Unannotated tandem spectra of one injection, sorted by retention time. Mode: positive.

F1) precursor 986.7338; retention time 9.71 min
984.9933	4
875.5789	2
569.3113	2
351.2894	3
333.2785	3
309.2748	6
308.2670	19
307.2632	100
289.2530	2
283.2637	2
283.1758	3
264.2410	3
263.2374	11
245.2274	5
239.1487	5
195.1219	6
177.1134	6
151.0971	2
133.0861	16
123.1173	2
109.1021	2
89.0611	6

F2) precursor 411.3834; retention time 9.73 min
368.3972	4
266.2766	4
265.2677	11
264.2682	33
186.0761	5
185.0752	11
184.0734	67
165.0894	4
127.1122	5
125.0004	6
110.1053	11
109.1015	100
81.0709	4

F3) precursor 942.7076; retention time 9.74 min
940.9684	5
351.2893	3
309.2756	6
308.2666	23
307.2633	100
289.2518	2
264.2404	2
263.2368	11
246.2270	2
245.2271	7
239.1474	2
221.1400	2
195.1241	2
177.1120	4
165.1645	2
165.0911	2
133.0862	9
123.1181	2
109.1021	2
97.1026	2
95.0866	2
89.0611	4

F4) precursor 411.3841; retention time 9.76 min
265.2698	13
264.2691	39
230.9212	3
185.0761	5
184.0739	56
110.1049	17
109.1016	100
107.0868	4
95.0871	3
81.0719	3
67.0566	5

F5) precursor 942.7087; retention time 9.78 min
940.9597	4
831.5458	1
351.2905	3
309.2764	7
308.2665	21
307.2634	100
289.2528	2
283.2632	1
283.1765	2
264.2417	2
263.2368	13
245.2253	6
239.1501	2
195.1241	2
177.1122	5
161.1329	2
147.1172	1
133.0864	11
123.1171	2
121.1010	1
109.1012	2
89.0612	4

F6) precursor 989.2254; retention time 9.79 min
989.2108	28
985.9953	4
985.6634	4
985.3185	2
919.5963	2
351.2900	3
333.2784	2
311.2953	2
309.2767	7
308.2676	22
307.2633	100
289.2540	2
283.1772	3
264.2391	2
263.2367	10
245.2269	7
239.1487	4
195.1236	5
177.1123	6
151.0963	2
133.0866	13
89.0614	5

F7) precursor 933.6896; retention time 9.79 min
875.5765	2
504.4408	2
351.2917	3
311.2930	2
309.2745	8
308.2664	21
307.2634	100
283.2612	2
283.1734	2
264.2409	3
263.2367	12
246.2316	2
245.2270	8
195.1233	4
177.1130	6
163.1474	2
149.1317	2
133.0862	13
123.1171	2
109.1023	3
95.0862	2
89.0606	3

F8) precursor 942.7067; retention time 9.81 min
940.9636	4
351.2909	2
333.2791	2
309.2762	6
308.2666	23
307.2635	100
289.2515	2
264.2396	2
263.2375	12
245.2271	7
239.1489	2
195.1240	2
177.1124	6
161.1311	2
151.0961	2
149.1322	2
137.1328	2
133.0865	11
121.1023	2
109.1011	2
95.0852	2
89.0605	3

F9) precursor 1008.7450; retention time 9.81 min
963.6223	2
919.5961	2
875.5690	2
439.3406	2
351.2923	3
333.2772	2
311.2957	2
309.2762	6
308.2672	24
307.2631	100
289.2542	2
283.1749	3
264.2420	2
263.2373	11
245.2260	6
239.1500	4
195.1229	5
177.1113	5
151.0979	2
133.0862	15
109.1016	2
89.0609	5

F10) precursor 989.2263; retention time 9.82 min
989.2122	26
985.9965	3
985.6635	4
985.3182	3
963.6176	2
919.5906	2
875.5679	2
351.2896	3
327.2019	2
309.2786	7
308.2669	22
307.2633	100
283.1748	3
263.2372	10
245.2268	7
239.1486	5
195.1233	5
177.1121	6
151.0975	2
133.0868	14
123.1165	2
89.0603	5

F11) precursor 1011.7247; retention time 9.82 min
1011.7263	26
1009.6816	2
1009.3369	3
1008.6626	4
1007.6495	3
919.5985	3
351.2884	3
333.2811	2
309.2751	7
308.2671	23
307.2635	100
289.2535	2
283.1761	3
264.2405	2
263.2366	9
245.2251	6
239.1488	4
195.1228	4
177.1125	7
133.0862	15
109.1008	2
89.0614	4

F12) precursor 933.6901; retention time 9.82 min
504.4438	3
351.2888	2
311.2920	2
309.2753	8
308.2666	20
307.2633	100
289.2518	2
283.1743	2
264.2432	2
263.2374	14
245.2266	8
239.1493	2
195.1233	2
177.1128	6
165.0914	2
161.1328	2
149.1320	2
133.0864	11
123.1175	2
109.1022	2
95.0866	2
89.0616	4

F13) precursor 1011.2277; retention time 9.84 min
1011.2231	36
1009.6886	2
1009.3467	2
1008.6618	3
1007.6539	3
963.6210	2
919.5957	2
351.2908	2
309.2754	6
308.2657	19
307.2632	100
283.1747	2
264.2390	2
263.2370	11
245.2246	6
239.1486	4
195.1231	4
177.1121	7
151.0969	3
133.0862	13
123.1173	3
89.0614	5

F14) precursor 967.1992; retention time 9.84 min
967.1979	32
965.6543	3
965.3156	3
964.9792	3
964.6446	4
964.3119	2
351.2910	3
311.2927	2
309.2774	8
308.2665	23
307.2634	100
289.2544	2
283.1770	3
264.2414	2
263.2359	10
245.2275	7
239.1503	3
195.1233	3
177.1124	6
133.0859	12
109.1016	3
89.0607	4

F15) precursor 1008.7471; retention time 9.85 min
963.6227	2
919.5943	2
351.2886	2
310.2816	2
309.2765	5
308.2671	19
307.2632	100
289.2530	2
283.1741	3
264.2399	2
263.2380	10
245.2267	6
239.1491	4
221.1380	2
195.1232	4
177.1122	7
161.1329	2
151.0978	2
133.0870	13
109.1020	2
95.0866	2
89.0603	4

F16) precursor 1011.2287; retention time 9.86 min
1011.2246	41
1009.6710	3
1009.3414	2
1008.6610	3
1007.6577	3
963.6187	2
351.2918	3
309.2754	7
308.2665	23
307.2635	100
289.2523	2
283.1751	3
264.2407	2
263.2369	10
245.2270	7
239.1485	5
195.1231	5
177.1130	7
151.0977	2
133.0866	16
95.0852	2
89.0608	5

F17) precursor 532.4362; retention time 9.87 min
532.4348	29
517.4386	8
516.4357	24
515.4346	78
514.4285	5
456.3882	8
455.3816	29
454.3790	75
443.3707	7
442.3786	32
441.3721	17
428.3712	4
191.1064	11
189.0899	20
188.0845	21
177.0882	14
176.0857	11
175.0758	38
166.0926	16
165.0908	100
116.0717	11
98.0628	4

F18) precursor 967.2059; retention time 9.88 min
967.1990	29
965.6512	3
965.3182	2
964.9790	3
964.6418	3
964.3127	2
351.2909	3
309.2751	7
308.2667	23
307.2634	100
289.2532	2
283.1767	2
264.2420	2
263.2373	11
245.2263	7
239.1496	3
195.1229	3
177.1117	6
133.0865	12
109.1024	2
95.0861	2
89.0614	4

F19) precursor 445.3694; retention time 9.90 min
445.3736	2
443.3349	2
429.4029	4
231.1385	3
219.1034	3
204.1101	4
203.1052	25
181.0877	15
181.0470	3
180.0780	60
179.0707	100
179.0306	3
177.0886	4
173.0995	3
165.0902	15
152.0800	6
151.0762	10
149.0965	3
137.0980	3
123.0810	3
109.1017	4

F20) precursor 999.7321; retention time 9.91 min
997.7114	2
997.2092	1
963.6245	2
351.2898	3
333.2812	2
327.2015	1
311.2956	2
309.2752	7
308.2666	21
307.2634	100
289.2523	3
283.1744	2
264.2397	2
263.2364	11
245.2265	6
239.1484	4
221.1381	2
195.1229	6
177.1131	8
151.0975	2
133.0869	14
89.0607	5

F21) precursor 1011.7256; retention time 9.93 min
1011.7269	30
1009.6870	3
1009.3384	2
1009.0132	2
1008.6678	5
1007.6509	4
963.6263	3
919.6024	2
351.2910	3
309.2753	6
308.2668	21
307.2634	100
289.2542	2
283.1742	3
264.2403	2
263.2373	11
245.2266	7
239.1496	5
195.1233	5
177.1122	6
133.0862	13
89.0609	5

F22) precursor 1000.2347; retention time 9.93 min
997.7169	2
996.6971	2
963.6234	2
351.2903	2
333.2791	2
311.2946	2
309.2770	7
308.2669	22
307.2632	100
289.2508	2
283.1752	3
264.2409	2
263.2373	10
245.2255	7
239.1482	4
195.1228	6
177.1131	7
133.0865	15
123.1173	2
109.1016	2
95.0874	2
89.0605	4

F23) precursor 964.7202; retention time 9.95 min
351.2899	3
333.2786	2
310.2823	1
309.2758	6
308.2671	21
307.2632	100
289.2531	2
283.2628	1
283.1762	3
264.2404	2
263.2375	10
246.2303	2
245.2267	7
239.1495	3
195.1230	4
177.1127	7
161.1335	1
149.1335	2
133.0863	13
123.1165	2
109.1023	2
89.0602	4

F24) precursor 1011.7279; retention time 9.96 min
1011.7269	27
1009.6856	3
1009.3385	2
1009.0115	2
1008.6708	4
1007.6432	4
963.6263	2
875.5679	2
351.2914	3
333.2798	2
309.2769	7
308.2669	22
307.2630	100
289.2531	2
283.1752	2
263.2375	10
245.2261	6
239.1487	4
195.1225	5
177.1125	6
133.0863	13
89.0606	5

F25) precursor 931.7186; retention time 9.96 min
875.5677	2
351.2906	3
333.2796	2
309.2761	8
308.2665	21
307.2633	100
289.2553	2
283.1745	2
264.2419	3
263.2362	13
245.2262	8
239.1488	3
195.1217	3
177.1119	5
175.1474	2
163.1477	2
161.1325	2
133.0867	11
123.1165	2
109.1024	2
95.0856	2
89.0604	4

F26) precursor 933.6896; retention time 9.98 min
875.5727	2
351.2906	3
311.2944	2
309.2771	8
308.2669	22
307.2633	100
283.1741	2
264.2411	3
263.2374	12
245.2268	7
239.1498	3
195.1219	3
177.1131	5
165.0910	2
163.1487	2
149.1332	2
133.0866	11
123.1176	2
109.1019	2
97.1029	2
95.0869	2
89.0609	4

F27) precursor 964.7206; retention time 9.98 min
351.2888	2
333.2794	2
327.2012	2
309.2745	8
308.2672	21
307.2635	100
289.2528	2
283.2623	2
283.1751	3
264.2397	2
263.2370	9
245.2270	7
239.1492	3
221.1388	2
195.1246	4
177.1120	6
161.1324	2
137.1323	2
133.0858	12
123.1180	2
109.1023	2
89.0608	4

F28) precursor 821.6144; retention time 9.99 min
821.6123	50
669.9122	2
541.3712	3
309.2755	7
308.2669	24
307.2632	100
263.2368	8
246.2312	2
245.2258	6
239.1500	3
195.1237	2
186.0779	2
185.0772	6
184.0736	30
177.1119	6
165.0912	5
144.0784	2
133.0862	12
123.1169	3
109.1016	2
95.0859	3
89.0605	2

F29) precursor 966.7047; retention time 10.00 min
966.6968	21
964.9842	2
964.6478	4
351.2913	2
333.2769	2
309.2771	8
308.2668	23
307.2633	100
289.2543	2
283.2627	2
283.1726	3
264.2395	2
263.2368	10
245.2263	6
239.1487	3
195.1234	3
177.1129	6
161.1310	2
133.0860	13
109.1008	2
95.0867	2
89.0605	5

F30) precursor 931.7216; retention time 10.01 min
875.5711	2
351.2888	2
333.2777	2
309.2771	9
308.2662	22
307.2637	100
289.2524	2
283.1734	2
264.2398	2
263.2372	13
246.2299	2
245.2264	9
239.1482	2
221.1405	2
195.1234	3
177.1136	5
175.1477	2
161.1342	2
133.0860	11
123.1169	2
95.0861	2
89.0615	4

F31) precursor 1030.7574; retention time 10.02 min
1029.0192	2
919.5950	1
831.5450	2
351.2895	3
333.2798	2
327.2013	2
311.2948	2
309.2769	6
308.2673	22
307.2635	100
289.2524	2
283.1760	3
264.2404	2
263.2373	10
245.2257	5
239.1490	3
221.1379	2
195.1224	4
177.1117	6
133.0865	15
95.0867	2
89.0610	5

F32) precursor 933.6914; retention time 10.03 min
875.5694	2
351.2890	2
309.2759	7
308.2668	22
307.2637	100
289.2543	2
283.1751	2
264.2401	2
263.2373	14
246.2291	2
245.2268	9
239.1490	2
195.1221	2
177.1122	5
165.0913	2
151.1482	2
149.1333	2
133.0855	11
123.1174	2
109.1014	2
95.0871	3
89.0609	4

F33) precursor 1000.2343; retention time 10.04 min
963.6212	2
351.2912	3
333.2782	2
327.2003	2
309.2773	7
308.2671	22
307.2635	100
289.2507	2
283.1755	3
264.2399	2
263.2367	10
246.2290	2
245.2270	6
239.1501	4
195.1227	6
177.1121	7
151.0983	2
137.1324	2
133.0865	13
123.1164	2
109.1015	2
89.0606	5

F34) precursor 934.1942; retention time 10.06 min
875.5699	2
351.2896	3
309.2767	7
308.2671	22
307.2634	100
289.2527	2
283.1748	2
264.2415	2
263.2378	13
246.2294	2
245.2256	8
239.1493	2
195.1226	2
177.1123	4
161.1317	2
151.1484	2
147.1176	2
133.0865	11
123.1179	2
109.1020	2
95.0865	2
89.0608	4

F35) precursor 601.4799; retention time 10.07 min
601.4789	100
322.2468	10
321.2404	27
307.2655	12
303.2304	5
133.0869	5

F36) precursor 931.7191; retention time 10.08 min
351.2891	2
309.2773	7
308.2667	21
307.2633	100
305.2487	2
289.2529	2
264.2395	2
263.2370	12
245.2265	9
239.1488	2
195.1233	3
177.1116	5
175.1484	2
165.1646	2
163.1482	2
147.1174	2
133.0867	10
123.1171	2
121.1012	2
109.1018	3
95.0868	3
89.0608	4

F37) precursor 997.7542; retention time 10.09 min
994.6771	2
963.6234	2
351.2885	3
333.2798	2
327.2038	2
311.2944	2
309.2767	6
308.2664	24
307.2637	100
289.2532	2
283.1753	4
264.2395	2
263.2377	9
245.2260	6
239.1494	4
195.1223	6
177.1124	7
149.1335	2
133.0862	14
109.1021	2
95.0872	2
89.0607	5

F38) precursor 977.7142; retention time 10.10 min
963.6266	2
919.6010	2
351.2890	3
333.2805	2
309.2779	9
308.2665	21
307.2633	100
289.2545	2
283.1753	4
264.2394	2
263.2377	10
245.2268	7
239.1494	6
221.1369	2
195.1230	7
177.1125	6
151.0970	2
137.1333	2
133.0866	15
123.1172	2
95.0869	2
89.0609	6

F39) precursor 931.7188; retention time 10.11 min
875.5722	2
351.2894	2
333.2786	2
309.2759	7
308.2662	22
307.2633	100
289.2530	2
264.2406	2
263.2371	13
246.2299	2
245.2266	8
239.1493	2
195.1231	2
177.1118	4
163.1490	2
161.1333	2
149.1330	2
133.0865	9
123.1177	2
109.1021	2
95.0867	2
89.0607	3

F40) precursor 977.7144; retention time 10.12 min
963.6223	3
919.5966	2
351.2897	3
327.1998	2
311.2942	2
309.2755	8
308.2666	21
307.2635	100
289.2547	2
283.2634	2
283.1756	4
264.2424	3
263.2372	11
245.2265	6
239.1492	5
221.1401	2
195.1224	6
177.1127	8
151.0965	2
133.0864	13
109.1024	2
89.0607	5

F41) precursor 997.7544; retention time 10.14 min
994.6667	2
963.6216	2
439.3430	2
351.2890	3
333.2809	2
311.2919	2
309.2761	7
308.2672	21
307.2635	100
289.2518	3
283.1748	3
264.2402	3
263.2372	10
245.2267	7
239.1485	4
195.1219	5
177.1124	6
151.0984	2
133.0864	14
109.1016	2
95.0857	2
89.0609	5

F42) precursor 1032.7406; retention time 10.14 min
1032.7341	19
1030.7578	2
1030.0233	2
1029.6904	2
1029.3527	2
351.2889	2
335.2934	2
333.2794	2
327.2023	2
309.2754	6
308.2672	25
307.2633	100
289.2518	2
283.1755	3
264.2407	2
263.2363	9
245.2247	4
239.1481	3
195.1228	3
177.1125	8
133.0865	15
89.0613	5

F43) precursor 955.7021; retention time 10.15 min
953.6832	3
953.1747	2
952.6687	3
952.1635	3
351.2901	2
311.2957	2
310.2838	2
309.2753	7
308.2672	22
307.2631	100
289.2528	2
283.1757	2
263.2370	10
245.2264	6
239.1472	3
195.1225	3
177.1120	6
163.1487	2
133.0861	13
109.1018	2
95.0871	2
89.0605	5

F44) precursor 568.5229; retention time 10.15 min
568.5233	100
566.5037	2
344.2660	2
343.2638	3
307.2603	3
304.2347	4
303.2286	19
302.2241	66
283.2772	2
282.2784	3
203.1049	3
191.1092	2
190.0947	2
189.0912	5
177.0923	3
176.0801	4
175.0752	8
165.0932	3
163.0776	5
162.0677	2
161.0596	3
151.0775	12

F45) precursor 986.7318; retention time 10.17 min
984.9877	2
963.6250	2
919.5981	2
351.2897	3
333.2778	2
327.2013	2
309.2770	5
308.2670	20
307.2637	100
289.2531	2
283.1754	3
264.2397	2
263.2381	9
245.2267	6
239.1492	4
221.1393	2
195.1237	4
177.1135	5
163.1483	2
151.0970	2
133.0863	11
89.0606	4

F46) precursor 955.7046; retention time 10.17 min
953.6839	3
953.1758	2
952.6717	3
952.1688	3
951.6762	2
351.2903	3
327.2003	2
311.2940	2
310.2812	2
309.2772	9
308.2668	21
307.2637	100
283.1758	3
263.2374	11
245.2257	8
239.1499	4
195.1235	4
177.1124	5
133.0862	13
109.1024	3
95.0865	2
89.0608	4

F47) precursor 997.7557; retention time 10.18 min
994.6707	2
963.6248	2
351.2900	3
333.2751	2
327.2002	2
311.2938	2
309.2770	7
308.2670	21
307.2635	100
289.2513	2
283.1749	3
281.2487	2
264.2396	2
263.2378	10
246.2299	2
245.2277	6
239.1510	3
195.1231	5
177.1123	5
161.1339	2
133.0863	12
89.0611	4

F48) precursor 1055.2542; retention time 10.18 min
1055.2504	24
1053.7124	2
1053.2805	2
1052.7604	2
919.5939	2
351.2878	3
335.2961	2
327.2008	2
311.2945	2
309.2767	6
308.2673	21
307.2634	100
289.2523	2
283.1758	3
264.2405	2
263.2372	8
245.2276	5
239.1495	3
195.1231	3
177.1118	7
133.0861	16
89.0607	4

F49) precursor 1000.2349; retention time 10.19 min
963.6224	2
919.5994	2
351.2896	3
333.2775	2
311.2949	2
309.2765	6
308.2672	22
307.2633	100
289.2528	2
283.1750	3
264.2406	2
263.2365	9
245.2269	6
239.1490	5
221.1391	2
195.1226	5
177.1133	6
151.0975	2
133.0868	14
109.1026	2
95.0861	2
89.0608	4

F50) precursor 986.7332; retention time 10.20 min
984.9899	2
963.6227	2
351.2894	3
333.2794	2
327.2025	2
310.2810	2
309.2761	7
308.2668	23
307.2634	100
289.2525	2
283.1765	3
264.2404	2
263.2366	10
245.2270	6
239.1485	3
221.1375	2
195.1231	4
177.1125	7
151.0972	2
133.0862	13
109.1028	2
89.0608	5

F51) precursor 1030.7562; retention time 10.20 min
919.5930	1
657.3699	2
613.3427	1
395.3148	1
351.2881	3
333.2773	2
327.1991	2
311.2927	2
309.2753	6
308.2663	21
307.2635	100
289.2538	2
283.1751	3
263.2376	8
245.2265	5
239.1488	4
221.1378	2
195.1227	3
177.1126	7
137.1327	2
133.0863	13
89.0608	5

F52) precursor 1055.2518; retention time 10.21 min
1055.2469	26
1053.7097	2
1052.7610	2
1052.2653	2
919.5972	2
701.3934	2
657.3690	2
351.2886	4
311.2944	3
309.2737	7
308.2664	23
307.2633	100
289.2524	2
283.1759	2
263.2372	9
245.2271	5
239.1494	3
221.1371	2
195.1238	3
177.1125	8
133.0865	15
89.0610	5

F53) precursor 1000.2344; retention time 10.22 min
997.7202	2
963.6175	2
351.2874	3
333.2800	2
327.2016	2
309.2751	7
308.2671	22
307.2635	100
289.2529	3
283.1762	3
264.2394	2
263.2369	10
245.2266	7
239.1489	4
195.1225	5
177.1128	7
151.0966	2
133.0866	14
123.1175	2
109.1026	2
95.0863	2
89.0610	5

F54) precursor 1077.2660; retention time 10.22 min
1077.2594	25
1075.7471	2
1075.2860	2
1074.7831	3
1074.2875	2
657.3627	2
351.2905	2
309.2733	6
308.2664	21
307.2632	100
305.2466	2
289.2529	2
283.1761	2
264.2386	2
263.2370	9
245.2264	4
239.1479	3
221.1379	2
195.1223	2
177.1129	7
133.0860	13
89.0605	5

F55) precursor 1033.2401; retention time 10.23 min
1033.2356	23
1030.7428	2
1029.6877	2
919.6027	2
351.2915	4
333.2782	2
311.2928	3
309.2764	7
308.2661	22
307.2631	100
289.2541	3
283.1742	2
264.2393	2
263.2369	9
245.2267	5
239.1485	4
221.1383	2
195.1222	4
177.1118	7
133.0860	15
123.1172	2
89.0602	5

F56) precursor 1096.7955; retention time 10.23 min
1096.7976	3
1051.6725	2
919.5962	1
545.4059	2
439.3401	2
351.2898	4
333.2769	2
327.2035	2
309.2744	5
308.2664	21
307.2631	100
289.2507	2
283.1740	2
263.2367	8
245.2258	4
239.1506	2
221.1384	2
195.1220	1
177.1116	5
133.0864	12
109.1021	1
89.0607	5

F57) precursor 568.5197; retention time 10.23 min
568.5214	100
566.5052	3
343.2658	5
310.3069	3
304.2403	4
303.2285	14
302.2238	50
190.0964	2
189.0916	5
177.0883	3
176.0837	3
175.0760	6
165.0920	7
163.0710	3
162.0651	3
151.0770	9

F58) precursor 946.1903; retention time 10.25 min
946.1873	16
944.6837	66
796.0582	2
655.4390	2
351.2898	2
309.2769	9
308.2667	25
307.2632	100
289.2527	2
283.1741	2
264.2406	3
263.2378	12
246.2301	2
245.2271	8
239.1503	2
195.1237	3
177.1120	4
147.1177	2
137.1328	2
133.0865	11
109.1022	3
89.0607	3

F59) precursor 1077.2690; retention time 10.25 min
1077.2605	25
1075.2784	2
1074.7915	2
1074.2750	2
657.3600	2
457.3501	2
351.2936	2
333.2763	2
327.1996	1
309.2746	6
308.2673	22
307.2635	100
289.2509	2
283.1744	2
263.2370	8
245.2265	5
239.1481	2
195.1231	2
177.1122	7
133.0865	12
131.0713	1
89.0614	3

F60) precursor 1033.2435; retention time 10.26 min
1033.2363	23
1029.6888	2
919.6004	2
351.2884	4
333.2775	3
311.2922	2
309.2756	7
308.2668	21
307.2633	100
289.2544	3
283.1741	3
264.2405	2
263.2370	8
245.2273	5
239.1496	4
221.1379	2
195.1227	4
177.1109	7
151.0955	2
137.1308	2
133.0862	16
89.0610	3

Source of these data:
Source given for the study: food metagenome
Instrument: maXis
Study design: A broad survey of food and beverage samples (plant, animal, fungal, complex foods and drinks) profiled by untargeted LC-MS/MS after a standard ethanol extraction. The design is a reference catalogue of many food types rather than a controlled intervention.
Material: beverage
Setting: liquid
Extract: ethanol-water (9:1)
Method: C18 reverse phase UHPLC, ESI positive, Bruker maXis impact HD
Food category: beverage_nonalcoholic
Dataset: GFOP - Food - Beverage - Data set 1
Keywords: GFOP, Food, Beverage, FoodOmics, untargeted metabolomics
